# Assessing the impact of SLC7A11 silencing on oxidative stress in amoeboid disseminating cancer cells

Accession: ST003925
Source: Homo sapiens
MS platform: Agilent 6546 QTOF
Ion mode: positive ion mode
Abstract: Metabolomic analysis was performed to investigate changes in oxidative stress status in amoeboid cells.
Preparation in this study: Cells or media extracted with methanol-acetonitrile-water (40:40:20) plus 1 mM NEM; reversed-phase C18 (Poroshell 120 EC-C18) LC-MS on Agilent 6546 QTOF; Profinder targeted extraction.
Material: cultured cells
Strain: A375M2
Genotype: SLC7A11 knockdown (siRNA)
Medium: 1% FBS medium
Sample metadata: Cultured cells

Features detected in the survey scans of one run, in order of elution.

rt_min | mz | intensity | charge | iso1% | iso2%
0.44 | 434.842 | 1.3e4 | - | - | -
0.44 | 626.768 | 1.1e4 | - | - | -
0.44 | 410.816 | 9.9e3 | - | - | -
0.44 | 648.751 | 5.9e3 | - | - | -
0.44 | 134.099 | 5.8e3 | - | - | -
0.44 | 824.713 | 5.4e3 | - | - | -
0.44 | 818.702 | 4.6e3 | - | - | -
0.44 | 273.954 | 4.4e3 | - | - | -
0.44 | 242.915 | 4.2e3 | - | - | -
0.46 | 610.804 | 1.2e4 | - | - | -
0.46 | 840.675 | 6.0e3 | - | - | -
0.46 | 808.741 | 5.5e3 | - | - | -
0.46 | 205.912 | 5.2e3 | - | - | -
0.46 | 332.830 | 4.6e3 | - | - | -
0.47 | 604.789 | 1.9e4 | - | - | -
0.47 | 255.943 | 9.4e3 | - | - | -
0.47 | 197.923 | 7.2e3 | - | - | -
0.47 | 808.751 | 6.1e3 | - | - | -
0.47 | 1000.675 | 5.8e3 | - | - | -
0.47 | 414.849 | 5.7e3 | - | - | -
0.47 | 107.962 | 5.0e3 | - | - | -
0.47 | 418.877 | 4.8e3 | - | - | -
0.47 | 413.847 | 4.7e3 | - | - | -
0.47 | 418.869 | 4.5e3 | - | - | -
0.47 | 824.701 | 4.4e3 | - | - | -
0.47 | 994.666 | 3.9e3 | - | - | -
0.49 | 802.729 | 8.8e3 | - | - | -
0.49 | 978.692 | 8.5e3 | - | - | -
0.49 | 206.928 | 7.0e3 | - | - | -
0.51 | 560.468 | 1.2e4 | 1 | 43 | -
0.51 | 532.435 | 1.1e4 | 1 | 29 | -
0.51 | 466.326 | 9.1e3 | 1 | 28 | -
0.51 | 786.766 | 8.6e3 | - | - | -
0.51 | 994.656 | 3.9e3 | - | - | -
0.52 | 118.085 | 8.4e3 | - | - | -
0.52 | 984.714 | 4.2e3 | - | - | -
0.54 | 1154.655 | 6.0e3 | - | - | -
0.54 | 1330.629 | 5.8e3 | - | - | -
0.54 | 594.837 | 4.9e3 | - | - | -
0.54 | 434.337 | 4.5e3 | - | - | -
0.54 | 1160.666 | 3.9e3 | - | - | -
0.56 | 354.859 | 5.7e3 | - | - | -
0.57 | 956.736 | 5.1e3 | - | - | -
0.57 | 114.091 | 5.0e3 | - | - | -
0.57 | 619.753 | 4.0e3 | - | - | -
0.57 | 728.836 | 3.8e3 | - | - | -
0.59 | 1116.738 | 6.1e3 | - | - | -
0.59 | 1140.668 | 4.5e3 | - | - | -
0.59 | 940.775 | 4.5e3 | - | - | -
0.59 | 1118.715 | 4.3e3 | - | - | -
0.59 | 338.881 | 4.2e3 | - | - | -
0.61 | 1270.693 | 7.0e3 | - | - | -
0.61 | 1468.649 | 5.8e3 | - | - | -
0.61 | 1316.625 | 4.0e3 | - | - | -
0.61 | 178.950 | 3.9e3 | - | - | -
0.62 | 408.853 | 4.0e3 | - | - | -
0.64 | 1116.709 | 1.6e4 | - | - | -
0.64 | 904.779 | 1.4e4 | - | - | -
0.64 | 1094.731 | 1.4e4 | - | - | -
0.64 | 766.765 | 1.0e4 | - | - | -
0.64 | 1294.651 | 6.1e3 | - | - | -
0.64 | 757.769 | 4.2e3 | - | - | -
0.64 | 1308.660 | 4.1e3 | - | - | -
0.64 | 570.834 | 4.1e3 | - | - | -
0.66 | 918.768 | 1.7e4 | - | - | -
0.66 | 590.801 | 1.3e4 | - | - | -
0.66 | 528.896 | 1.2e4 | - | - | -
0.66 | 1132.681 | 9.0e3 | - | - | -
0.66 | 358.881 | 7.9e3 | - | - | -
0.66 | 880.829 | 4.6e3 | - | - | -
0.67 | 581.807 | 1.4e4 | - | - | -
0.67 | 1080.743 | 1.3e4 | - | - | -
0.67 | 1078.763 | 1.2e4 | 1 | 21 | -
0.67 | 1644.596 | 4.2e3 | - | - | -
0.69 | 902.800 | 1.4e4 | 1 | 16 | -
0.69 | 926.760 | 9.0e3 | - | - | -
0.69 | 1102.721 | 7.6e3 | - | - | -
0.69 | 880.820 | 7.5e3 | - | - | -
0.69 | 1254.725 | 7.0e3 | - | - | -
0.69 | 568.846 | 6.6e3 | - | - | -
0.69 | 1314.652 | 6.6e3 | - | - | -
0.69 | 1308.638 | 5.8e3 | - | - | -
0.69 | 1278.683 | 5.7e3 | - | - | -
0.69 | 110.939 | 5.5e3 | - | - | -
0.69 | 1484.621 | 4.3e3 | - | - | -
0.69 | 1278.698 | 4.1e3 | - | - | -
0.71 | 704.858 | 6.9e3 | - | - | -
0.71 | 1109.702 | 4.1e3 | - | - | -
0.72 | 728.817 | 1.6e4 | 1 | 10 | -
0.72 | 1056.784 | 5.2e3 | - | - | -
0.72 | 490.842 | 5.1e3 | - | - | -
0.72 | 497.833 | 4.0e3 | - | - | -
0.72 | 1294.676 | 3.8e3 | 1 | 43 | -
0.72 | 1446.658 | 3.8e3 | - | - | -
0.74 | 252.143 | 1.6e4 | - | - | -
0.74 | 1292.672 | 1.3e4 | - | - | -
0.74 | 750.796 | 9.6e3 | - | - | -
0.74 | 567.846 | 5.4e3 | - | - | -
0.74 | 1298.685 | 4.9e3 | - | - | -
0.74 | 904.805 | 4.6e3 | - | - | -
0.74 | 795.717 | 3.9e3 | - | - | -
0.74 | 1490.643 | 3.9e3 | - | - | -
0.76 | 405.844 | 1.0e4 | - | - | -
0.76 | 1484.601 | 4.6e3 | - | - | -
0.76 | 1454.650 | 4.1e3 | - | - | -
0.77 | 726.838 | 1.9e4 | 1 | 15 | -
0.77 | 942.727 | 8.6e3 | - | - | -
0.77 | 704.860 | 8.0e3 | - | - | -
0.77 | 160.964 | 5.9e3 | - | - | -
0.77 | 1109.691 | 5.1e3 | - | - | -
0.77 | 1490.612 | 4.9e3 | - | - | -
0.79 | 1118.690 | 9.0e3 | - | - | -
0.79 | 1254.726 | 7.2e3 | - | - | -
0.79 | 109.004 | 4.5e3 | - | - | -
0.79 | 1316.641 | 4.0e3 | - | - | -
0.81 | 1132.675 | 8.1e3 | 1 | 22 | 18
0.81 | 1468.633 | 7.4e3 | 1 | 21 | 36
0.81 | 1294.652 | 5.9e3 | - | - | -
0.81 | 946.776 | 5.6e3 | - | - | -
0.81 | 1430.688 | 4.8e3 | - | - | -
0.81 | 1452.667 | 4.7e3 | - | - | -
0.81 | 372.883 | 4.0e3 | - | - | -
0.82 | 574.834 | 1.1e4 | - | - | -
0.82 | 1308.638 | 5.9e3 | - | - | -
0.82 | 551.867 | 4.9e3 | - | - | -
0.82 | 1666.594 | 4.1e3 | - | - | -
0.82 | 1124.699 | 3.9e3 | - | - | -
0.82 | 923.024 | 3.8e3 | - | - | -
0.84 | 1276.706 | 8.5e3 | - | - | -
0.84 | 1100.765 | 5.0e3 | - | - | -
0.84 | 948.741 | 4.4e3 | - | - | -
0.86 | 940.747 | 1.8e4 | 1 | 12 | 29
0.86 | 1100.743 | 1.0e4 | 1 | 20 | 60
0.86 | 104.106 | 4.9e3 | - | - | -
0.86 | 180.939 | 4.4e3 | - | - | -
0.87 | 375.904 | 9.7e3 | - | - | -
0.87 | 772.774 | 4.0e3 | - | - | -
0.87 | 181.930 | 4.0e3 | - | - | -
0.87 | 1474.640 | 3.8e3 | - | - | -
0.91 | 198.961 | 1.4e4 | - | - | -
0.91 | 159.963 | 6.3e3 | - | - | -
0.91 | 1330.618 | 4.9e3 | - | - | -
0.91 | 1490.615 | 4.7e3 | - | - | -
0.91 | 1294.665 | 4.0e3 | - | - | -
0.92 | 924.781 | 1.2e4 | - | - | -
0.92 | 356.892 | 8.7e3 | - | - | -
0.92 | 603.785 | 4.0e3 | - | - | -
0.92 | 1474.654 | 4.0e3 | - | - | -
0.92 | 788.747 | 3.9e3 | - | - | -
0.94 | 100.075 | 6.1e3 | - | - | -
0.94 | 1314.660 | 5.5e3 | - | - | -
0.94 | 1298.700 | 4.6e3 | - | - | -
0.96 | 923.006 | 7.1e3 | - | - | -
0.96 | 1270.696 | 4.7e3 | - | - | -
0.97 | 956.714 | 1.1e4 | - | - | -
0.97 | 1138.690 | 7.9e3 | - | - | -
0.97 | 1292.692 | 6.3e3 | - | - | -
0.99 | 572.857 | 1.6e4 | - | - | -
0.99 | 1122.730 | 5.3e3 | - | - | -
1.01 | 748.819 | 1.3e4 | - | - | -
1.01 | 946.763 | 6.6e3 | - | - | -
1.01 | 1138.706 | 4.6e3 | - | - | -
1.02 | 964.704 | 4.2e3 | - | - | -
1.04 | 770.800 | 7.2e3 | - | - | -
1.04 | 392.883 | 6.4e3 | - | - | -
1.04 | 1122.722 | 5.1e3 | - | - | -
1.04 | 1452.673 | 4.6e3 | - | - | -
1.06 | 394.872 | 7.0e3 | - | - | -
1.06 | 1330.633 | 4.4e3 | - | - | -
1.07 | 780.752 | 1.3e4 | - | - | -
1.07 | 924.807 | 3.9e3 | - | - | -
1.09 | 374.930 | 6.4e3 | - | - | -
1.09 | 1100.766 | 4.4e3 | - | - | -
1.11 | 788.742 | 3.9e3 | - | - | -
1.12 | 923.006 | 7.2e3 | - | - | -
1.12 | 603.789 | 3.9e3 | - | - | -
1.14 | 419.085 | 6.9e3 | - | - | -
1.14 | 427.826 | 5.6e3 | - | - | -
1.14 | 531.408 | 4.3e3 | - | - | -
1.16 | 396.895 | 1.9e4 | - | - | -
1.16 | 391.883 | 7.4e3 | - | - | -
1.16 | 198.916 | 5.5e3 | - | - | -
1.16 | 926.750 | 4.2e3 | - | - | -
1.16 | 1336.633 | 4.0e3 | - | - | -
1.17 | 786.766 | 1.1e4 | - | - | -
1.17 | 728.823 | 5.0e3 | - | - | -
1.17 | 964.713 | 4.2e3 | - | - | -
1.17 | 1154.666 | 4.1e3 | - | - | -
1.19 | 508.000 | 4.8e3 | - | - | -
1.21 | 792.781 | 4.3e3 | - | - | -
1.21 | 766.785 | 4.1e3 | - | - | -
1.22 | 984.721 | 3.9e3 | - | - | -
1.24 | 594.838 | 8.5e3 | - | - | -
1.24 | 1160.680 | 5.5e3 | - | - | -
1.24 | 626.778 | 4.6e3 | - | - | -
1.24 | 1176.636 | 4.2e3 | - | - | -
1.26 | 136.061 | 8.4e3 | - | - | -
1.27 | 766.767 | 5.8e3 | - | - | -
1.29 | 962.729 | 8.5e3 | 1 | 19 | -
1.29 | 902.811 | 5.0e3 | - | - | -
1.31 | 1160.671 | 5.5e3 | - | - | -
1.32 | 414.854 | 4.4e3 | - | - | -
1.34 | 1292.674 | 4.7e3 | - | - | -
1.34 | 596.809 | 4.3e3 | - | - | -
1.36 | 984.710 | 5.7e3 | - | - | -
1.36 | 978.707 | 4.3e3 | - | - | -
1.37 | 398.873 | 1.2e4 | - | - | -
1.37 | 748.821 | 8.0e3 | - | - | -
1.37 | 918.774 | 4.8e3 | - | - | -
1.37 | 574.848 | 4.8e3 | - | - | -
1.39 | 770.809 | 5.8e3 | - | - | -
1.41 | 200.899 | 6.2e3 | - | - | -
1.41 | 808.747 | 6.0e3 | - | - | -
1.42 | 418.877 | 1.1e4 | - | - | -
1.42 | 824.716 | 4.0e3 | - | - | -
1.44 | 962.748 | 5.0e3 | - | - | -
1.46 | 201.101 | 6.8e3 | - | - | -
1.47 | 122.053 | 3.9e3 | - | - | -
1.51 | 1116.713 | 5.4e3 | - | - | -
1.51 | 220.944 | 4.2e3 | - | - | -
1.51 | 409.854 | 4.0e3 | - | - | -
1.52 | 786.786 | 5.6e3 | - | - | -
1.52 | 766.769 | 3.8e3 | - | - | -
1.54 | 414.849 | 5.2e3 | - | - | -
1.54 | 590.818 | 4.5e3 | - | - | -
1.56 | 1000.674 | 4.7e3 | - | - | -
1.57 | 198.917 | 6.5e3 | - | - | -
1.57 | 123.054 | 4.2e3 | - | - | -
1.59 | 610.805 | 1.5e4 | - | - | -
1.59 | 394.850 | 8.6e3 | - | - | -
1.59 | 923.017 | 4.0e3 | 1 | 38 | -
1.59 | 574.846 | 3.9e3 | - | - | -
1.61 | 550.880 | 6.8e3 | - | - | -
1.61 | 205.911 | 4.2e3 | - | - | -
1.61 | 612.787 | 4.0e3 | - | - | -
1.64 | 808.747 | 5.9e3 | - | - | -
1.66 | 376.906 | 5.8e3 | - | - | -
1.66 | 216.896 | 4.5e3 | - | - | -
1.66 | 830.733 | 4.4e3 | - | - | -
1.66 | 413.849 | 4.1e3 | - | - | -
1.67 | 616.819 | 4.7e3 | - | - | -
1.69 | 396.828 | 4.2e3 | - | - | -
1.71 | 118.927 | 9.4e3 | - | - | -
1.71 | 376.841 | 4.0e3 | - | - | -
1.72 | 654.765 | 4.4e3 | - | - | -
1.72 | 748.830 | 3.8e3 | - | - | -
1.74 | 394.874 | 5.5e3 | - | - | -
1.74 | 224.905 | 3.8e3 | - | - | -
1.76 | 198.911 | 4.1e3 | - | - | -
1.77 | 612.781 | 4.1e3 | - | - | -
1.79 | 202.923 | 1.5e4 | - | - | -
1.81 | 802.731 | 8.4e3 | - | - | -
1.81 | 818.698 | 4.7e3 | - | - | -
1.81 | 984.711 | 3.9e3 | - | - | -
1.82 | 616.825 | 3.9e3 | - | - | -
1.84 | 962.729 | 5.2e3 | - | - | -
1.84 | 236.909 | 5.1e3 | - | - | -
1.84 | 391.884 | 4.4e3 | - | - | -
1.89 | 410.816 | 1.1e4 | - | - | -
1.91 | 830.726 | 4.5e3 | - | - | -
1.92 | 808.753 | 4.9e3 | - | - | -
1.94 | 632.786 | 8.2e3 | - | - | -
1.96 | 215.920 | 5.0e3 | - | - | -
1.96 | 654.769 | 4.7e3 | - | - | -
1.96 | 846.691 | 4.4e3 | - | - | -
2.01 | 434.843 | 1.9e4 | - | - | -
2.01 | 824.712 | 6.2e3 | - | - | -
2.02 | 632.786 | 8.5e3 | - | - | -
2.02 | 648.752 | 5.7e3 | - | - | -
2.02 | 207.923 | 4.6e3 | - | - | -
2.02 | 574.829 | 4.0e3 | - | - | -
2.04 | 200.928 | 1.2e4 | - | - | -
2.04 | 654.761 | 5.3e3 | - | - | -
2.06 | 218.888 | 1.2e4 | - | - | -
2.06 | 748.819 | 4.6e3 | - | - | -
2.06 | 572.864 | 4.4e3 | - | - | -
2.07 | 574.838 | 4.3e3 | - | - | -
2.09 | 196.916 | 1.7e4 | - | - | -
2.09 | 420.855 | 5.3e3 | - | - | -
2.11 | 391.884 | 3.9e3 | - | - | -
2.11 | 846.684 | 3.8e3 | - | - | -
2.12 | 230.889 | 1.3e4 | - | - | -
2.12 | 670.733 | 4.5e3 | - | - | -
2.12 | 252.872 | 4.2e3 | - | - | -
2.12 | 612.782 | 3.9e3 | - | - | -
2.12 | 962.734 | 3.8e3 | - | - | -
2.14 | 840.680 | 3.9e3 | - | - | -
2.16 | 198.962 | 5.5e3 | - | - | -
2.17 | 218.910 | 7.8e3 | - | - | -
2.19 | 626.770 | 1.1e4 | - | - | -
2.21 | 456.825 | 1.1e4 | - | - | -
2.21 | 616.820 | 3.9e3 | - | - | -
2.24 | 444.799 | 8.8e3 | - | - | -
2.24 | 406.852 | 8.6e3 | - | - | -
2.24 | 212.879 | 7.9e3 | - | - | -
2.24 | 226.897 | 4.6e3 | - | - | -
2.24 | 216.921 | 4.4e3 | - | - | -
2.26 | 632.800 | 4.3e3 | - | - | -
2.27 | 654.770 | 5.6e3 | - | - | -
2.27 | 224.905 | 5.3e3 | - | - | -
2.29 | 224.885 | 1.0e4 | - | - | -
2.29 | 236.909 | 6.5e3 | - | - | -
2.29 | 174.877 | 4.7e3 | - | - | -
2.32 | 818.699 | 5.0e3 | - | - | -
2.32 | 642.746 | 4.5e3 | - | - | -
2.34 | 246.933 | 1.5e4 | - | - | -
2.34 | 396.896 | 7.4e3 | - | - | -
2.34 | 376.904 | 6.2e3 | - | - | -
2.34 | 959.958 | 4.6e3 | - | - | -
2.34 | 216.913 | 4.3e3 | - | - | -
2.34 | 264.897 | 4.3e3 | - | - | -
2.36 | 664.718 | 4.3e3 | - | - | -
2.36 | 416.834 | 3.9e3 | - | - | -
2.37 | 418.877 | 7.4e3 | - | - | -
2.37 | 185.892 | 5.6e3 | - | - | -
2.39 | 252.864 | 6.1e3 | - | - | -
2.39 | 380.866 | 4.0e3 | - | - | -
2.42 | 278.905 | 8.6e3 | - | - | -
2.42 | 394.840 | 5.1e3 | - | - | -
2.42 | 824.716 | 5.0e3 | - | - | -
2.42 | 510.825 | 4.5e3 | - | - | -
2.42 | 868.674 | 4.3e3 | - | - | -
2.44 | 233.890 | 8.0e3 | - | - | -
2.44 | 846.696 | 4.5e3 | - | - | -
2.46 | 670.733 | 4.3e3 | - | - | -
2.47 | 450.809 | 1.1e4 | - | - | -
2.47 | 440.859 | 7.0e3 | - | - | -
2.47 | 320.850 | 4.7e3 | - | - | -
2.47 | 648.758 | 4.5e3 | - | - | -
2.49 | 642.736 | 5.7e3 | - | - | -
2.49 | 340.845 | 4.8e3 | - | - | -
2.49 | 215.921 | 4.5e3 | - | - | -
2.49 | 413.854 | 3.8e3 | - | - | -
2.52 | 304.885 | 6.2e3 | - | - | -
2.52 | 394.872 | 4.7e3 | - | - | -
2.52 | 654.764 | 4.5e3 | - | - | -
2.54 | 391.884 | 3.9e3 | - | - | -
2.56 | 414.839 | 1.1e4 | - | - | -
2.56 | 648.752 | 7.0e3 | - | - | -
2.56 | 321.872 | 6.9e3 | - | - | -
2.56 | 252.871 | 4.5e3 | - | - | -
2.56 | 296.916 | 4.5e3 | - | - | -
2.56 | 326.867 | 4.1e3 | - | - | -
2.57 | 302.891 | 9.3e3 | - | - | -
2.57 | 242.916 | 8.8e3 | - | - | -
2.57 | 314.877 | 5.3e3 | - | - | -
2.57 | 228.923 | 4.3e3 | - | - | -
2.59 | 298.869 | 1.9e4 | - | - | -
2.59 | 117.930 | 1.7e4 | - | - | -
2.59 | 258.881 | 8.7e3 | - | - | -
2.61 | 959.959 | 5.4e3 | - | - | -
2.61 | 216.921 | 4.3e3 | - | - | -
2.61 | 676.748 | 3.9e3 | - | - | -
2.64 | 550.877 | 4.3e3 | - | - | -
2.66 | 214.927 | 1.9e4 | - | - | -
2.66 | 196.916 | 1.5e4 | - | - | -
2.67 | 126.936 | 1.2e4 | - | - | -
2.67 | 392.884 | 4.2e3 | - | - | -
2.69 | 271.915 | 4.5e3 | - | - | -
2.71 | 574.830 | 4.5e3 | - | - | -
2.72 | 113.115 | 1.0e4 | - | - | -
2.72 | 197.923 | 1.0e4 | - | - | -
2.72 | 324.868 | 7.1e3 | - | - | -
2.72 | 206.928 | 6.7e3 | - | - | -
2.72 | 394.839 | 5.2e3 | - | - | -
2.72 | 332.856 | 5.1e3 | - | - | -
2.72 | 313.883 | 3.9e3 | - | - | -
2.72 | 306.889 | 3.9e3 | - | - | -
2.74 | 396.886 | 1.1e4 | - | - | -
2.74 | 413.850 | 6.0e3 | - | - | -
2.74 | 305.893 | 4.8e3 | - | - | -
2.74 | 610.781 | 4.3e3 | - | - | -
2.76 | 594.807 | 4.6e3 | 1 | 54 | 63
2.77 | 111.957 | 1.7e4 | - | - | -
2.77 | 266.926 | 1.6e4 | 1 | 25 | 29
2.77 | 286.914 | 1.1e4 | - | - | -
2.77 | 220.921 | 9.4e3 | - | - | -
2.77 | 309.391 | 7.2e3 | - | - | -
2.77 | 221.909 | 5.3e3 | - | - | -
2.77 | 922.027 | 4.9e3 | - | - | -
2.77 | 206.894 | 4.2e3 | - | - | -
2.77 | 120.962 | 4.0e3 | - | - | -
2.79 | 189.935 | 1.1e4 | 2 | 39 | -
2.79 | 130.948 | 1.1e4 | - | - | -
2.79 | 308.891 | 9.8e3 | - | - | -
2.79 | 288.897 | 9.4e3 | - | - | -
2.79 | 334.890 | 8.2e3 | - | - | -
2.79 | 221.956 | 6.9e3 | - | - | -
2.79 | 297.906 | 6.5e3 | - | - | -
2.79 | 251.900 | 5.7e3 | 2 | 49 | -
2.79 | 418.843 | 5.5e3 | 2 | 62 | -
2.79 | 142.922 | 5.4e3 | - | - | -
2.79 | 122.466 | 5.3e3 | - | - | -
2.79 | 160.932 | 5.0e3 | - | - | -
2.79 | 260.896 | 4.7e3 | - | - | -
2.79 | 100.954 | 4.3e3 | - | - | -
2.79 | 336.889 | 4.1e3 | - | - | -
2.81 | 184.959 | 1.8e4 | 1 | 21 | -
2.81 | 101.953 | 1.3e4 | - | - | -
2.81 | 138.972 | 1.2e4 | - | - | -
